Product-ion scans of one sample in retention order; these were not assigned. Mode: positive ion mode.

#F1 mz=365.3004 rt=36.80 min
mz 123.087 intensity 83
mz 137.152 intensity 78
mz 151.085 intensity 99
mz 179.182 intensity 80
mz 183.091 intensity 104
mz 197.115 intensity 108
mz 211.133 intensity 149
mz 225.138 intensity 123
mz 239.177 intensity 173
mz 253.229 intensity 134
mz 267.300 intensity 195
mz 281.233 intensity 212
mz 291.342 intensity 94
mz 295.326 intensity 161
mz 309.289 intensity 115
mz 329.402 intensity 124
mz 347.317 intensity 999
mz 348.300 intensity 126

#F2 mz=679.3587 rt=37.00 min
mz 464.354 intensity 139
mz 485.394 intensity 141
mz 509.760 intensity 116
mz 519.438 intensity 231
mz 559.511 intensity 139
mz 594.008 intensity 390
mz 595.990 intensity 239
mz 616.095 intensity 157
mz 618.647 intensity 243
mz 619.629 intensity 303
mz 621.578 intensity 623
mz 623.447 intensity 162
mz 632.247 intensity 157
mz 635.497 intensity 206
mz 660.507 intensity 519
mz 661.552 intensity 999
mz 662.524 intensity 934
mz 671.026 intensity 260

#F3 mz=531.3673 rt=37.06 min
mz 315.903 intensity 95
mz 384.022 intensity 106
mz 399.305 intensity 88
mz 413.284 intensity 104
mz 446.360 intensity 97
mz 455.666 intensity 121
mz 458.048 intensity 115
mz 459.522 intensity 128
mz 469.306 intensity 146
mz 471.443 intensity 388
mz 473.483 intensity 168
mz 476.341 intensity 134
mz 485.711 intensity 115
mz 488.544 intensity 218
mz 495.361 intensity 202
mz 512.559 intensity 220
mz 513.460 intensity 999
mz 514.483 intensity 502

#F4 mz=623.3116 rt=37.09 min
mz 147.117 intensity 59
mz 148.120 intensity 33
mz 189.163 intensity 23
mz 190.167 intensity 16
mz 223.051 intensity 19
mz 239.046 intensity 20
mz 244.997 intensity 62
mz 295.109 intensity 30
mz 296.112 intensity 24
mz 321.028 intensity 24
mz 377.090 intensity 53
mz 378.094 intensity 54
mz 433.153 intensity 321
mz 434.156 intensity 510
mz 435.158 intensity 118
mz 510.186 intensity 17
mz 566.250 intensity 24
mz 623.315 intensity 999

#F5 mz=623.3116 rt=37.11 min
mz 239.030 intensity 45
mz 279.121 intensity 53
mz 295.125 intensity 54
mz 321.078 intensity 53
mz 351.205 intensity 54
mz 352.196 intensity 81
mz 377.130 intensity 110
mz 378.128 intensity 108
mz 433.240 intensity 697
mz 434.219 intensity 999
mz 435.204 intensity 199
mz 453.182 intensity 47
mz 454.188 intensity 81
mz 509.258 intensity 52
mz 510.236 intensity 188
mz 511.243 intensity 52
mz 566.333 intensity 236
mz 567.321 intensity 122

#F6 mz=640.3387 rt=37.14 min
mz 382.247 intensity 13
mz 433.326 intensity 35
mz 434.305 intensity 21
mz 555.079 intensity 21
mz 580.343 intensity 20
mz 582.335 intensity 29
mz 583.384 intensity 18
mz 584.360 intensity 83
mz 596.844 intensity 13
mz 622.586 intensity 159
mz 623.387 intensity 999
mz 624.080 intensity 14

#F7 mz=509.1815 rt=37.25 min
mz 223.099 intensity 169
mz 224.076 intensity 25
mz 241.128 intensity 17
mz 279.158 intensity 105
mz 280.162 intensity 22
mz 297.191 intensity 20
mz 397.155 intensity 58
mz 398.179 intensity 12
mz 453.266 intensity 999
mz 454.148 intensity 295

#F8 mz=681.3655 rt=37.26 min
mz 184.004 intensity 65
mz 221.891 intensity 38
mz 324.257 intensity 50
mz 503.679 intensity 38
mz 583.505 intensity 33
mz 593.356 intensity 31
mz 596.011 intensity 65
mz 599.415 intensity 35
mz 620.700 intensity 79
mz 621.357 intensity 999
mz 622.434 intensity 687
mz 623.343 intensity 77
mz 625.341 intensity 44
mz 637.138 intensity 37
mz 639.374 intensity 39
mz 662.975 intensity 43
mz 663.630 intensity 192
mz 664.447 intensity 51

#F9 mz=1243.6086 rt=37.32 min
mz 397.091 intensity 22
mz 509.313 intensity 45
mz 510.415 intensity 26
mz 511.378 intensity 11
mz 565.331 intensity 14
mz 566.316 intensity 14
mz 567.483 intensity 18
mz 621.396 intensity 653
mz 622.385 intensity 999
mz 623.372 intensity 565
mz 624.028 intensity 31
mz 891.490 intensity 11
mz 1181.234 intensity 10
mz 1199.863 intensity 10
mz 1225.908 intensity 20
mz 1230.291 intensity 47

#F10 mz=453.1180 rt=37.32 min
mz 141.069 intensity 23
mz 143.085 intensity 38
mz 147.020 intensity 17
mz 159.080 intensity 70
mz 175.015 intensity 50
mz 195.056 intensity 13
mz 205.041 intensity 51
mz 211.051 intensity 20
mz 223.051 intensity 999
mz 239.046 intensity 17
mz 241.062 intensity 195
mz 267.114 intensity 10
mz 279.113 intensity 71
mz 297.124 intensity 49
mz 303.017 intensity 10
mz 397.059 intensity 327
mz 453.121 intensity 298

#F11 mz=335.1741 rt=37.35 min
mz 193.005 intensity 23
mz 204.955 intensity 37
mz 213.201 intensity 47
mz 215.155 intensity 77
mz 222.986 intensity 231
mz 231.168 intensity 19
mz 243.129 intensity 359
mz 253.104 intensity 24
mz 255.189 intensity 31
mz 269.207 intensity 24
mz 271.168 intensity 262
mz 277.107 intensity 114
mz 279.092 intensity 999
mz 281.110 intensity 61
mz 283.143 intensity 34
mz 295.125 intensity 22
mz 305.185 intensity 29
mz 317.262 intensity 50

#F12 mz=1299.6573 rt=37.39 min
mz 567.339 intensity 184
mz 620.693 intensity 208
mz 679.388 intensity 113
mz 758.596 intensity 223
mz 822.765 intensity 167
mz 823.768 intensity 367
mz 911.297 intensity 139
mz 960.211 intensity 256
mz 989.163 intensity 374
mz 1014.635 intensity 123
mz 1015.495 intensity 282
mz 1018.529 intensity 122
mz 1103.952 intensity 230
mz 1157.476 intensity 158
mz 1214.698 intensity 999
mz 1235.856 intensity 119
mz 1258.128 intensity 123
mz 1281.783 intensity 552

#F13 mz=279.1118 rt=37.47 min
mz 148.899 intensity 24
mz 158.997 intensity 24
mz 166.959 intensity 13
mz 187.068 intensity 73
mz 192.994 intensity 52
mz 197.130 intensity 42
mz 199.172 intensity 17
mz 204.987 intensity 212
mz 213.119 intensity 21
mz 215.112 intensity 358
mz 221.070 intensity 38
mz 223.056 intensity 999
mz 225.089 intensity 35
mz 227.181 intensity 19
mz 244.282 intensity 14
mz 261.223 intensity 75
mz 262.280 intensity 25
mz 279.114 intensity 27

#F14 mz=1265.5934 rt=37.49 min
mz 643.327 intensity 572
mz 644.303 intensity 999
mz 645.286 intensity 607

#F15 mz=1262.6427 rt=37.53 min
mz 640.357 intensity 44
mz 713.260 intensity 41
mz 764.076 intensity 36
mz 775.194 intensity 140
mz 821.481 intensity 46
mz 949.642 intensity 25
mz 950.369 intensity 49
mz 951.784 intensity 999
mz 952.469 intensity 273
mz 953.435 intensity 28
mz 1063.705 intensity 21
mz 1091.106 intensity 29
mz 1175.604 intensity 28
mz 1177.995 intensity 31
mz 1198.471 intensity 27
mz 1203.066 intensity 40
mz 1218.639 intensity 36
mz 1220.404 intensity 37

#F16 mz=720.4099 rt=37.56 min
mz 184.027 intensity 85
mz 357.271 intensity 17
mz 364.174 intensity 33
mz 579.577 intensity 18
mz 605.586 intensity 19
mz 621.308 intensity 999
mz 622.195 intensity 23
mz 659.613 intensity 13
mz 660.405 intensity 18
mz 702.450 intensity 55
mz 703.402 intensity 14

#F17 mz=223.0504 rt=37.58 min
mz 141.008 intensity 145
mz 143.088 intensity 114
mz 157.063 intensity 47
mz 158.984 intensity 480
mz 163.005 intensity 28
mz 164.967 intensity 29
mz 177.082 intensity 58
mz 179.028 intensity 36
mz 180.081 intensity 27
mz 181.085 intensity 33
mz 182.111 intensity 28
mz 182.969 intensity 106
mz 187.045 intensity 46
mz 193.089 intensity 19
mz 195.150 intensity 72
mz 204.961 intensity 999
mz 205.852 intensity 33
mz 207.007 intensity 102

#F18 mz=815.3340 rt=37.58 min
mz 92.978 intensity 56
mz 116.967 intensity 462
mz 150.987 intensity 61
mz 176.978 intensity 59
mz 184.072 intensity 999
mz 185.077 intensity 60
mz 189.198 intensity 61
mz 195.035 intensity 696
mz 236.031 intensity 58
mz 262.146 intensity 59
mz 303.030 intensity 54
mz 367.833 intensity 65
mz 425.403 intensity 56
mz 595.241 intensity 64
mz 658.069 intensity 64
mz 752.852 intensity 55

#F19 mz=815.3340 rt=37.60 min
mz 184.014 intensity 81
mz 194.922 intensity 999
mz 431.301 intensity 20
mz 505.308 intensity 14
mz 594.499 intensity 15
mz 595.469 intensity 32
mz 630.695 intensity 59
mz 634.509 intensity 23
mz 635.642 intensity 44
mz 643.423 intensity 42
mz 716.765 intensity 21
mz 717.761 intensity 44
mz 728.634 intensity 15
mz 730.519 intensity 14
mz 755.538 intensity 30
mz 757.656 intensity 15
mz 796.698 intensity 21
mz 797.731 intensity 127

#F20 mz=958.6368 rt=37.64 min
mz 159.079 intensity 34
mz 165.169 intensity 19
mz 193.039 intensity 25
mz 213.164 intensity 30
mz 215.142 intensity 58
mz 223.051 intensity 164
mz 243.173 intensity 37
mz 271.205 intensity 178
mz 279.113 intensity 284
mz 293.958 intensity 19
mz 335.176 intensity 163
mz 338.342 intensity 35
mz 397.052 intensity 30
mz 433.150 intensity 96
mz 453.121 intensity 273
mz 509.182 intensity 999
mz 565.245 intensity 199
mz 621.307 intensity 907

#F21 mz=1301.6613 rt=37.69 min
mz 759.614 intensity 271
mz 839.469 intensity 170
mz 888.835 intensity 234
mz 917.640 intensity 187
mz 957.510 intensity 232
mz 1032.799 intensity 290
mz 1048.133 intensity 256
mz 1163.509 intensity 328
mz 1177.907 intensity 230
mz 1217.043 intensity 264
mz 1220.662 intensity 239
mz 1233.535 intensity 278
mz 1240.841 intensity 170
mz 1257.732 intensity 174
mz 1259.315 intensity 277
mz 1270.342 intensity 308
mz 1274.732 intensity 293
mz 1283.526 intensity 999

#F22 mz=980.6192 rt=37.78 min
mz 250.994 intensity 31
mz 623.362 intensity 30
mz 643.352 intensity 999
mz 683.044 intensity 35
mz 708.697 intensity 34
mz 724.297 intensity 30
mz 810.453 intensity 35
mz 813.307 intensity 36
mz 860.606 intensity 31
mz 893.891 intensity 37
mz 894.844 intensity 37
mz 898.969 intensity 98
mz 907.289 intensity 70
mz 921.638 intensity 49
mz 936.574 intensity 40
mz 962.617 intensity 174
mz 963.896 intensity 32
mz 972.032 intensity 51

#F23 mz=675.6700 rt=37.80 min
mz 97.898 intensity 45
mz 109.100 intensity 60
mz 128.954 intensity 92
mz 139.112 intensity 58
mz 163.828 intensity 45
mz 184.073 intensity 999
mz 185.077 intensity 222
mz 186.077 intensity 125
mz 303.304 intensity 119
mz 305.985 intensity 60
mz 321.314 intensity 198
mz 324.756 intensity 56
mz 338.340 intensity 310
mz 420.257 intensity 63

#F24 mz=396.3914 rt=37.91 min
mz 128.953 intensity 66
mz 137.132 intensity 17
mz 143.085 intensity 40
mz 147.020 intensity 19
mz 159.080 intensity 107
mz 175.015 intensity 55
mz 195.057 intensity 30
mz 205.040 intensity 53
mz 211.050 intensity 18
mz 220.254 intensity 15
mz 223.051 intensity 999
mz 239.046 intensity 33
mz 241.062 intensity 212
mz 284.329 intensity 41
mz 338.336 intensity 17
mz 367.954 intensity 15
mz 378.375 intensity 27
mz 396.393 intensity 51

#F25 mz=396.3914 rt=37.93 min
mz 112.017 intensity 66
mz 159.072 intensity 59
mz 223.012 intensity 999
mz 239.040 intensity 55
mz 240.940 intensity 175
mz 298.295 intensity 80
mz 306.297 intensity 117
mz 311.094 intensity 78
mz 315.201 intensity 52
mz 324.377 intensity 68
mz 337.279 intensity 93
mz 338.321 intensity 101
mz 350.400 intensity 132
mz 353.270 intensity 76
mz 360.415 intensity 94
mz 361.380 intensity 67
mz 378.459 intensity 679
mz 379.310 intensity 347

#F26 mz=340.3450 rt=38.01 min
mz 97.132 intensity 16
mz 111.121 intensity 20
mz 136.078 intensity 18
mz 150.118 intensity 16
mz 199.204 intensity 25
mz 227.249 intensity 25
mz 241.238 intensity 24
mz 242.232 intensity 29
mz 255.254 intensity 18
mz 256.283 intensity 31
mz 269.277 intensity 20
mz 270.299 intensity 32
mz 284.289 intensity 28
mz 303.338 intensity 40
mz 304.367 intensity 62
mz 305.368 intensity 480
mz 322.397 intensity 135
mz 323.369 intensity 999

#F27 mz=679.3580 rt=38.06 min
mz 183.959 intensity 163
mz 309.181 intensity 109
mz 449.433 intensity 104
mz 461.513 intensity 112
mz 563.467 intensity 182
mz 566.311 intensity 110
mz 576.807 intensity 107
mz 594.432 intensity 214
mz 619.532 intensity 336
mz 621.324 intensity 413
mz 623.227 intensity 145
mz 627.519 intensity 101
mz 635.181 intensity 114
mz 647.807 intensity 180
mz 660.677 intensity 210
mz 661.623 intensity 956
mz 662.529 intensity 999
mz 669.960 intensity 110

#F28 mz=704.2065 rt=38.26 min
mz 183.960 intensity 999
mz 223.079 intensity 206
mz 357.116 intensity 146
mz 372.153 intensity 158
mz 373.188 intensity 234
mz 430.192 intensity 196
mz 431.148 intensity 530
mz 445.246 intensity 329
mz 446.253 intensity 280
mz 447.256 intensity 608
mz 521.177 intensity 189
mz 619.209 intensity 216
mz 646.531 intensity 164
mz 668.305 intensity 197
mz 669.200 intensity 721
mz 681.826 intensity 156
mz 685.810 intensity 292
mz 686.664 intensity 491

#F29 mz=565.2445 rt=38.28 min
mz 159.055 intensity 16
mz 215.049 intensity 27
mz 241.147 intensity 28
mz 243.206 intensity 14
mz 271.178 intensity 91
mz 279.130 intensity 70
mz 335.264 intensity 132
mz 371.130 intensity 45
mz 424.472 intensity 16
mz 453.164 intensity 81
mz 481.173 intensity 17
mz 483.150 intensity 26
mz 505.437 intensity 31
mz 507.457 intensity 18
mz 509.220 intensity 999
mz 546.624 intensity 29
mz 547.529 intensity 118
mz 548.489 intensity 41

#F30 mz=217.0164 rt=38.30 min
mz 83.056 intensity 28
mz 111.060 intensity 76
mz 115.101 intensity 33
mz 123.092 intensity 35
mz 128.986 intensity 33
mz 147.031 intensity 34
mz 155.058 intensity 643
mz 155.933 intensity 50
mz 157.034 intensity 999
mz 158.012 intensity 46
mz 171.095 intensity 38
mz 172.987 intensity 628
mz 174.156 intensity 29
mz 175.038 intensity 87
mz 175.981 intensity 137
mz 180.190 intensity 34
mz 199.060 intensity 479
mz 200.125 intensity 36

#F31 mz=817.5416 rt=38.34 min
mz 219.167 intensity 85
mz 459.445 intensity 11
mz 479.374 intensity 16
mz 538.317 intensity 13
mz 574.907 intensity 15
mz 576.305 intensity 722
mz 631.219 intensity 53
mz 632.403 intensity 999
mz 687.367 intensity 18
mz 688.435 intensity 200
mz 799.703 intensity 21
mz 800.726 intensity 14

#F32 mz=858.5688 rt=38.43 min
mz 184.028 intensity 159
mz 280.136 intensity 135
mz 534.633 intensity 132
mz 659.710 intensity 911
mz 673.735 intensity 970
mz 760.713 intensity 176
mz 771.038 intensity 199
mz 771.642 intensity 999
mz 772.580 intensity 258
mz 773.843 intensity 288
mz 798.178 intensity 273
mz 799.488 intensity 253
mz 807.039 intensity 128
mz 814.851 intensity 161
mz 823.748 intensity 124
mz 837.276 intensity 128
mz 840.686 intensity 402
mz 841.840 intensity 382

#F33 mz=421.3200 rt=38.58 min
mz 71.053 intensity 123
mz 85.056 intensity 276
mz 86.053 intensity 136
mz 127.015 intensity 675
mz 128.044 intensity 480
mz 129.096 intensity 122
mz 148.910 intensity 108
mz 274.906 intensity 256
mz 276.042 intensity 631
mz 277.160 intensity 593
mz 294.121 intensity 183
mz 295.222 intensity 359
mz 339.070 intensity 90
mz 361.222 intensity 99
mz 363.198 intensity 101
mz 385.450 intensity 160
mz 403.328 intensity 999
mz 404.405 intensity 99

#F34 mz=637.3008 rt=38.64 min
mz 337.022 intensity 21
mz 393.085 intensity 66
mz 469.115 intensity 18
mz 525.177 intensity 225
mz 581.240 intensity 999
mz 637.302 intensity 249

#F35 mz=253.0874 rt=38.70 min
mz 59.064 intensity 120
mz 138.114 intensity 79
mz 141.040 intensity 41
mz 151.012 intensity 101
mz 165.136 intensity 39
mz 169.000 intensity 56
mz 175.003 intensity 52
mz 177.069 intensity 81
mz 178.229 intensity 80
mz 192.993 intensity 447
mz 193.925 intensity 40
mz 195.028 intensity 402
mz 196.127 intensity 172
mz 207.185 intensity 102
mz 210.998 intensity 489
mz 217.206 intensity 188
mz 235.176 intensity 999
mz 236.293 intensity 181

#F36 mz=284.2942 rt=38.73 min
mz 129.102 intensity 23
mz 136.094 intensity 30
mz 157.132 intensity 29
mz 165.097 intensity 36
mz 171.168 intensity 27
mz 178.124 intensity 37
mz 186.139 intensity 31
mz 199.221 intensity 35
mz 213.260 intensity 26
mz 214.264 intensity 31
mz 225.163 intensity 24
mz 228.269 intensity 28
mz 247.222 intensity 79
mz 248.308 intensity 74
mz 249.218 intensity 560
mz 250.003 intensity 23
mz 266.194 intensity 278
mz 267.201 intensity 999

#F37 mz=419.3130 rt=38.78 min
mz 71.047 intensity 101
mz 85.028 intensity 271
mz 99.113 intensity 17
mz 113.125 intensity 44
mz 127.024 intensity 805
mz 141.050 intensity 53
mz 148.944 intensity 93
mz 166.924 intensity 24
mz 261.096 intensity 73
mz 273.772 intensity 23
mz 275.056 intensity 999
mz 279.150 intensity 23
mz 289.098 intensity 69
mz 293.111 intensity 427
mz 307.231 intensity 19
mz 401.346 intensity 24

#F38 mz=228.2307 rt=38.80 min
mz 88.071 intensity 330
mz 97.110 intensity 64
mz 102.057 intensity 588
mz 116.032 intensity 69
mz 126.057 intensity 87
mz 128.079 intensity 568
mz 130.147 intensity 119
mz 144.083 intensity 139
mz 154.016 intensity 87
mz 167.996 intensity 342
mz 170.112 intensity 184
mz 175.134 intensity 141
mz 182.117 intensity 140
mz 184.049 intensity 84
mz 186.040 intensity 97
mz 193.138 intensity 293
mz 210.076 intensity 999
mz 211.110 intensity 916

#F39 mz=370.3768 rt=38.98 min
mz 104.992 intensity 12
mz 106.086 intensity 13
mz 109.099 intensity 11
mz 116.967 intensity 221
mz 118.983 intensity 22
mz 128.953 intensity 43
mz 159.014 intensity 28
mz 184.854 intensity 16
mz 192.897 intensity 21
mz 195.035 intensity 999
mz 201.961 intensity 11
mz 268.949 intensity 72
mz 300.324 intensity 29
mz 310.996 intensity 49
mz 328.081 intensity 16
mz 352.357 intensity 87
mz 353.042 intensity 18

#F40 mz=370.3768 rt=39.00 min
mz 106.056 intensity 31
mz 161.012 intensity 40
mz 195.059 intensity 100
mz 201.954 intensity 36
mz 282.347 intensity 39
mz 284.797 intensity 33
mz 289.028 intensity 51
mz 294.982 intensity 62
mz 296.208 intensity 44
mz 300.352 intensity 96
mz 309.995 intensity 55
mz 310.857 intensity 50
mz 313.288 intensity 34
mz 314.324 intensity 44
mz 328.932 intensity 448
mz 352.320 intensity 999
mz 353.150 intensity 229
mz 354.980 intensity 30

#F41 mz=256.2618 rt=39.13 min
mz 88.080 intensity 205
mz 102.050 intensity 130
mz 109.067 intensity 52
mz 123.086 intensity 62
mz 137.060 intensity 48
mz 138.099 intensity 52
mz 168.064 intensity 45
mz 186.159 intensity 55
mz 196.108 intensity 50
mz 197.077 intensity 53
mz 210.168 intensity 44
mz 211.073 intensity 37
mz 214.082 intensity 100
mz 220.249 intensity 135
mz 221.201 intensity 235
mz 227.939 intensity 43
mz 238.150 intensity 727
mz 239.139 intensity 999

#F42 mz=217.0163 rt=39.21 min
mz 73.090 intensity 18
mz 110.971 intensity 39
mz 114.999 intensity 77
mz 117.149 intensity 15
mz 133.076 intensity 32
mz 143.094 intensity 41
mz 147.089 intensity 23
mz 155.019 intensity 549
mz 156.071 intensity 41
mz 156.983 intensity 999
mz 158.061 intensity 103
mz 173.007 intensity 760
mz 173.931 intensity 39
mz 175.083 intensity 136
mz 176.083 intensity 151
mz 185.076 intensity 15
mz 199.045 intensity 682
mz 199.854 intensity 46

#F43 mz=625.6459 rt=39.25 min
mz 312.303 intensity 521
mz 313.312 intensity 999
mz 314.298 intensity 517
mz 315.248 intensity 11
mz 341.322 intensity 26
mz 565.463 intensity 13
mz 569.336 intensity 12
mz 607.563 intensity 58
mz 608.450 intensity 24

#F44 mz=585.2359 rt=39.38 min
mz 181.004 intensity 12
mz 211.064 intensity 232
mz 339.975 intensity 167
mz 439.495 intensity 12
mz 472.533 intensity 46
mz 500.124 intensity 16
mz 501.008 intensity 20
mz 504.417 intensity 11
mz 525.328 intensity 34
mz 526.931 intensity 25
mz 527.786 intensity 12
mz 541.849 intensity 27
mz 555.549 intensity 16
mz 565.174 intensity 17
mz 566.616 intensity 73
mz 568.060 intensity 999
mz 568.790 intensity 45
mz 576.637 intensity 15

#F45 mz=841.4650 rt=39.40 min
mz 227.074 intensity 93
mz 457.304 intensity 205
mz 461.346 intensity 97
mz 483.175 intensity 102
mz 505.336 intensity 999
mz 550.222 intensity 90
mz 634.725 intensity 196
mz 656.619 intensity 939
mz 701.059 intensity 118
mz 754.645 intensity 101
mz 756.586 intensity 506
mz 757.423 intensity 94
mz 758.757 intensity 106
mz 781.603 intensity 120
mz 812.101 intensity 143
mz 819.499 intensity 182
mz 823.476 intensity 654
mz 824.627 intensity 145

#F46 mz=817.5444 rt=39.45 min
mz 381.425 intensity 145
mz 431.263 intensity 89
mz 457.336 intensity 86
mz 459.389 intensity 368
mz 479.377 intensity 999
mz 481.371 intensity 120
mz 576.369 intensity 114
mz 631.921 intensity 118
mz 632.610 intensity 503
mz 688.492 intensity 682
mz 719.626 intensity 64
mz 733.140 intensity 89
mz 744.472 intensity 495
mz 757.672 intensity 80
mz 758.558 intensity 71
mz 760.004 intensity 66
mz 799.687 intensity 335
mz 800.596 intensity 202

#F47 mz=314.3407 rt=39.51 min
mz 296.330 intensity 999

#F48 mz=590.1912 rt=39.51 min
mz 94.948 intensity 62
mz 96.984 intensity 70
mz 104.106 intensity 73
mz 105.057 intensity 64
mz 128.953 intensity 112
mz 133.085 intensity 102
mz 590.194 intensity 999

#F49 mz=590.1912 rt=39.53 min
mz 291.263 intensity 59
mz 335.219 intensity 72
mz 449.500 intensity 54
mz 485.498 intensity 60
mz 489.658 intensity 56
mz 504.966 intensity 63
mz 529.409 intensity 108
mz 530.445 intensity 70
mz 531.578 intensity 127
mz 532.398 intensity 98
mz 547.010 intensity 145
mz 547.868 intensity 60
mz 554.713 intensity 89
mz 555.480 intensity 70
mz 571.682 intensity 359
mz 572.641 intensity 592
mz 573.451 intensity 999
mz 581.784 intensity 99

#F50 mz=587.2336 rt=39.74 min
mz 211.145 intensity 296
mz 212.246 intensity 78
mz 213.235 intensity 66
mz 340.084 intensity 55
mz 341.191 intensity 92
mz 342.032 intensity 153
mz 441.463 intensity 59
mz 447.545 intensity 52
mz 471.734 intensity 45
mz 475.544 intensity 48
mz 498.590 intensity 29
mz 502.307 intensity 67
mz 503.266 intensity 33
mz 527.612 intensity 35
mz 529.449 intensity 61
mz 568.398 intensity 73
mz 569.514 intensity 548
mz 570.249 intensity 999

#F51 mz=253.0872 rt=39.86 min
mz 59.033 intensity 183
mz 109.079 intensity 33
mz 138.112 intensity 83
mz 140.977 intensity 37
mz 151.102 intensity 47
mz 168.948 intensity 86
mz 177.163 intensity 64
mz 178.186 intensity 86
mz 179.162 intensity 50
mz 181.153 intensity 39
mz 189.233 intensity 51
mz 193.010 intensity 413
mz 195.035 intensity 464
mz 197.177 intensity 44
mz 207.176 intensity 114
mz 211.002 intensity 629
mz 212.098 intensity 51
mz 235.139 intensity 999

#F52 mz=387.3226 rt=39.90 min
mz 172.993 intensity 73
mz 175.201 intensity 21
mz 186.985 intensity 20
mz 201.071 intensity 999
mz 202.118 intensity 36
mz 203.081 intensity 23
mz 217.142 intensity 30
mz 219.152 intensity 108
mz 233.174 intensity 19
mz 243.093 intensity 22
mz 301.868 intensity 26
mz 327.097 intensity 43
mz 331.150 intensity 88
mz 345.196 intensity 21
mz 351.417 intensity 28
mz 352.436 intensity 80
mz 369.282 intensity 197
mz 370.353 intensity 142

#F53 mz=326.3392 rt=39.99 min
mz 110.961 intensity 49
mz 175.013 intensity 108
mz 180.971 intensity 77
mz 183.004 intensity 59
mz 196.192 intensity 48
mz 200.203 intensity 50
mz 250.174 intensity 52
mz 251.014 intensity 542
mz 253.219 intensity 54
mz 266.008 intensity 302
mz 267.023 intensity 253
mz 282.232 intensity 88
mz 283.143 intensity 47
mz 284.310 intensity 48
mz 293.350 intensity 46
mz 308.217 intensity 999
mz 309.238 intensity 369
mz 318.229 intensity 56

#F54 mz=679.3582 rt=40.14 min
mz 309.196 intensity 88
mz 373.372 intensity 102
mz 479.929 intensity 100
mz 557.674 intensity 87
mz 561.426 intensity 158
mz 562.333 intensity 124
mz 581.364 intensity 111
mz 594.052 intensity 269
mz 595.070 intensity 136
mz 617.920 intensity 115
mz 619.534 intensity 394
mz 620.633 intensity 114
mz 621.573 intensity 213
mz 623.510 intensity 229
mz 642.883 intensity 180
mz 643.571 intensity 82
mz 661.389 intensity 999
mz 662.486 intensity 829

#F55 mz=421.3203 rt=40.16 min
mz 85.111 intensity 159
mz 86.047 intensity 84
mz 127.098 intensity 296
mz 128.070 intensity 307
mz 129.116 intensity 94
mz 148.999 intensity 136
mz 150.088 intensity 170
mz 151.095 intensity 117
mz 275.074 intensity 269
mz 276.104 intensity 483
mz 277.172 intensity 560
mz 294.188 intensity 132
mz 295.207 intensity 320
mz 361.251 intensity 145
mz 362.346 intensity 75
mz 363.266 intensity 126
mz 403.397 intensity 999
mz 404.421 intensity 190

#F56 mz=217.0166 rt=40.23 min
mz 111.031 intensity 47
mz 115.072 intensity 75
mz 129.037 intensity 45
mz 130.984 intensity 22
mz 133.042 intensity 32
mz 135.034 intensity 33
mz 143.177 intensity 17
mz 147.062 intensity 52
mz 154.968 intensity 422
mz 157.068 intensity 999
mz 157.980 intensity 81
mz 161.164 intensity 43
mz 172.955 intensity 298
mz 173.842 intensity 22
mz 175.106 intensity 96
mz 175.860 intensity 60
mz 189.117 intensity 70
mz 199.103 intensity 590

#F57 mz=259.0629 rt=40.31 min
mz 58.085 intensity 92
mz 127.100 intensity 97
mz 141.146 intensity 148
mz 149.066 intensity 293
mz 156.979 intensity 155
mz 161.058 intensity 136
mz 175.219 intensity 244
mz 198.931 intensity 206
mz 201.027 intensity 190
mz 203.174 intensity 246
mz 214.992 intensity 160
mz 217.067 intensity 297
mz 217.747 intensity 122
mz 228.264 intensity 101
mz 231.152 intensity 202
mz 240.127 intensity 160
mz 241.237 intensity 999
mz 242.109 intensity 397

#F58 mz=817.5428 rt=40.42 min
mz 103.044 intensity 53
mz 105.069 intensity 50
mz 120.966 intensity 428
mz 144.993 intensity 50
mz 184.073 intensity 382
mz 185.080 intensity 51
mz 240.004 intensity 57
mz 283.016 intensity 101
mz 313.272 intensity 999
mz 385.272 intensity 601
mz 406.920 intensity 49
mz 407.254 intensity 804
mz 433.231 intensity 466
mz 459.246 intensity 141
mz 476.727 intensity 54
mz 479.212 intensity 148
mz 505.230 intensity 803
mz 535.464 intensity 58

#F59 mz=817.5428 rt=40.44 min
mz 313.303 intensity 20
mz 407.183 intensity 53
mz 433.228 intensity 247
mz 459.312 intensity 30
mz 479.254 intensity 83
mz 487.218 intensity 20
mz 504.013 intensity 22
mz 505.234 intensity 999
mz 507.320 intensity 32
mz 576.355 intensity 20
mz 632.545 intensity 64
mz 688.525 intensity 133
mz 732.194 intensity 34
mz 733.021 intensity 26
mz 744.592 intensity 34
mz 757.565 intensity 31
mz 799.638 intensity 125
mz 800.577 intensity 113

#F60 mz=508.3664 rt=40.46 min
mz 95.085 intensity 13
mz 109.101 intensity 11
mz 111.079 intensity 11
mz 128.953 intensity 18
mz 223.052 intensity 15
mz 296.339 intensity 11
mz 314.340 intensity 999
mz 346.864 intensity 15
mz 364.872 intensity 12
mz 450.978 intensity 32
mz 453.122 intensity 22
mz 490.471 intensity 33

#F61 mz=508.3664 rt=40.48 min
mz 223.105 intensity 19
mz 263.254 intensity 17
mz 279.197 intensity 16
mz 280.335 intensity 44
mz 314.361 intensity 999
mz 422.968 intensity 20
mz 448.476 intensity 19
mz 449.972 intensity 32
mz 451.019 intensity 67
mz 453.251 intensity 119
mz 489.663 intensity 14
mz 490.520 intensity 174
mz 491.425 intensity 124
mz 499.493 intensity 14

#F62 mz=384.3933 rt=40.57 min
mz 96.948 intensity 90
mz 103.075 intensity 999
mz 128.953 intensity 243
mz 187.905 intensity 109
mz 226.945 intensity 101
mz 239.882 intensity 115
mz 323.329 intensity 966
mz 337.936 intensity 103
mz 349.939 intensity 121
mz 358.728 intensity 111
mz 366.373 intensity 193
mz 384.391 intensity 336

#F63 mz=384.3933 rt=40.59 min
mz 103.014 intensity 289
mz 133.881 intensity 50
mz 145.122 intensity 48
mz 175.073 intensity 160
mz 248.164 intensity 53
mz 254.208 intensity 48
mz 271.295 intensity 57
mz 299.096 intensity 86
mz 310.323 intensity 100
mz 312.290 intensity 97
mz 325.277 intensity 58
mz 326.290 intensity 61
mz 327.338 intensity 77
mz 328.265 intensity 70
mz 337.279 intensity 406
mz 356.353 intensity 81
mz 366.340 intensity 999
mz 367.312 intensity 429

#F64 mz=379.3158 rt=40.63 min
mz 111.132 intensity 34
mz 123.045 intensity 96
mz 129.002 intensity 34
mz 151.106 intensity 41
mz 179.167 intensity 34
mz 207.163 intensity 33
mz 225.230 intensity 62
mz 239.194 intensity 52
mz 267.326 intensity 33
mz 291.273 intensity 63
mz 295.233 intensity 73
mz 319.331 intensity 91
mz 333.354 intensity 45
mz 337.227 intensity 56
mz 343.409 intensity 121
mz 361.430 intensity 999
mz 362.340 intensity 54
mz 370.886 intensity 108

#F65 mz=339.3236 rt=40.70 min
mz 95.085 intensity 218
mz 97.101 intensity 153
mz 103.075 intensity 25
mz 109.101 intensity 158
mz 111.116 intensity 92
mz 121.101 intensity 33
mz 123.116 intensity 95
mz 135.116 intensity 34
mz 137.132 intensity 52
mz 149.132 intensity 38
mz 151.148 intensity 29
mz 153.127 intensity 29
mz 163.148 intensity 28
mz 249.257 intensity 44
mz 265.251 intensity 32
mz 267.268 intensity 194
mz 285.278 intensity 877
mz 339.322 intensity 999

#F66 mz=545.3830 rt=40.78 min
mz 211.097 intensity 47
mz 258.099 intensity 87
mz 341.181 intensity 61
mz 363.426 intensity 49
mz 391.080 intensity 78
mz 431.735 intensity 63
mz 433.664 intensity 71
mz 485.293 intensity 232
mz 486.358 intensity 75
mz 487.435 intensity 129
mz 501.418 intensity 88
mz 502.446 intensity 94
mz 509.258 intensity 89
mz 510.482 intensity 93
mz 518.386 intensity 47
mz 527.467 intensity 999
mz 528.511 intensity 271
mz 537.080 intensity 62

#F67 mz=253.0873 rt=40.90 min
mz 98.095 intensity 129
mz 108.926 intensity 377
mz 116.968 intensity 291
mz 126.936 intensity 168
mz 132.962 intensity 138
mz 138.127 intensity 199
mz 150.956 intensity 103
mz 168.983 intensity 999
mz 178.159 intensity 148
mz 192.852 intensity 86
mz 193.002 intensity 148
mz 195.035 intensity 241
mz 196.169 intensity 809
mz 211.028 intensity 217
mz 229.921 intensity 238
mz 235.166 intensity 184
mz 236.199 intensity 302
mz 239.917 intensity 169

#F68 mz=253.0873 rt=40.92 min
mz 123.048 intensity 67
mz 128.886 intensity 40
mz 138.065 intensity 41
mz 150.990 intensity 75
mz 168.959 intensity 67
mz 175.010 intensity 46
mz 177.014 intensity 64
mz 178.156 intensity 86
mz 193.002 intensity 275
mz 194.063 intensity 39
mz 195.001 intensity 668
mz 196.173 intensity 208
mz 197.161 intensity 48
mz 207.136 intensity 67
mz 211.050 intensity 540
mz 217.225 intensity 165
mz 235.140 intensity 999
mz 236.245 intensity 185

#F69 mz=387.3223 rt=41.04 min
mz 148.995 intensity 17
mz 173.034 intensity 71
mz 187.185 intensity 17
mz 191.181 intensity 27
mz 201.089 intensity 999
mz 202.079 intensity 37
mz 217.125 intensity 29
mz 219.085 intensity 93
mz 243.243 intensity 61
mz 255.115 intensity 40
mz 303.087 intensity 23
mz 328.330 intensity 18
mz 329.080 intensity 20
mz 331.231 intensity 26
mz 345.263 intensity 21
mz 351.343 intensity 19
mz 369.370 intensity 239
mz 370.315 intensity 44

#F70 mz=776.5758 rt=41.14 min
mz 183.950 intensity 999
mz 184.934 intensity 43
mz 313.345 intensity 24
mz 421.463 intensity 25
mz 512.438 intensity 22
mz 577.633 intensity 301
mz 591.641 intensity 423
mz 614.603 intensity 42
mz 678.762 intensity 31
mz 691.423 intensity 64
mz 692.341 intensity 37
mz 717.428 intensity 34
mz 718.417 intensity 30
mz 732.252 intensity 58
mz 733.618 intensity 37
mz 742.578 intensity 22
mz 758.618 intensity 592
mz 759.608 intensity 50

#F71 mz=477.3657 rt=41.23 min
mz 100.962 intensity 273
mz 128.953 intensity 999
mz 181.821 intensity 257
mz 203.049 intensity 288
mz 231.762 intensity 268
mz 459.428 intensity 500

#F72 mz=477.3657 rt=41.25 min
mz 195.122 intensity 37
mz 351.268 intensity 53
mz 391.995 intensity 94
mz 403.182 intensity 43
mz 405.368 intensity 56
mz 415.311 intensity 52
mz 417.287 intensity 190
mz 418.253 intensity 72
mz 419.484 intensity 174
mz 420.232 intensity 35
mz 421.225 intensity 65
mz 431.353 intensity 48
mz 432.469 intensity 66
mz 435.328 intensity 104
mz 441.370 intensity 125
mz 459.377 intensity 999
mz 460.330 intensity 511
mz 468.869 intensity 79

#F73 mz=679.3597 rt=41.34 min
mz 315.224 intensity 135
mz 316.206 intensity 90
mz 364.298 intensity 169
mz 365.339 intensity 229
mz 435.903 intensity 110
mz 455.739 intensity 144
mz 594.904 intensity 258
mz 602.610 intensity 92
mz 603.945 intensity 96
mz 605.551 intensity 90
mz 619.274 intensity 342
mz 621.511 intensity 325
mz 623.477 intensity 153
mz 643.745 intensity 133
mz 644.626 intensity 121
mz 660.783 intensity 275
mz 661.640 intensity 999
mz 662.633 intensity 509

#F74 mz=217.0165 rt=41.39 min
mz 110.944 intensity 79
mz 115.156 intensity 19
mz 129.035 intensity 86
mz 135.096 intensity 28
mz 142.004 intensity 15
mz 147.174 intensity 75
mz 155.046 intensity 574
mz 157.061 intensity 999
mz 158.123 intensity 74
mz 161.156 intensity 37
mz 170.916 intensity 39
mz 173.020 intensity 759
mz 175.103 intensity 94
mz 175.960 intensity 128
mz 184.992 intensity 24
mz 193.957 intensity 33
mz 199.078 intensity 625
mz 199.968 intensity 19

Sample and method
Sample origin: Homo sapiens
Acquired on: LTQ Orbitrap Velos
Study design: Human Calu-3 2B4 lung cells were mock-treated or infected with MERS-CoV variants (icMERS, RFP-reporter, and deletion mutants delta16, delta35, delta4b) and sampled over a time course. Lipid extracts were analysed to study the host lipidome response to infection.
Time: 3 hours
Material: Calu-3 2B4 cells
Method: lipidomics, positive mode
Treatment: icMERS-CoV infection
Study: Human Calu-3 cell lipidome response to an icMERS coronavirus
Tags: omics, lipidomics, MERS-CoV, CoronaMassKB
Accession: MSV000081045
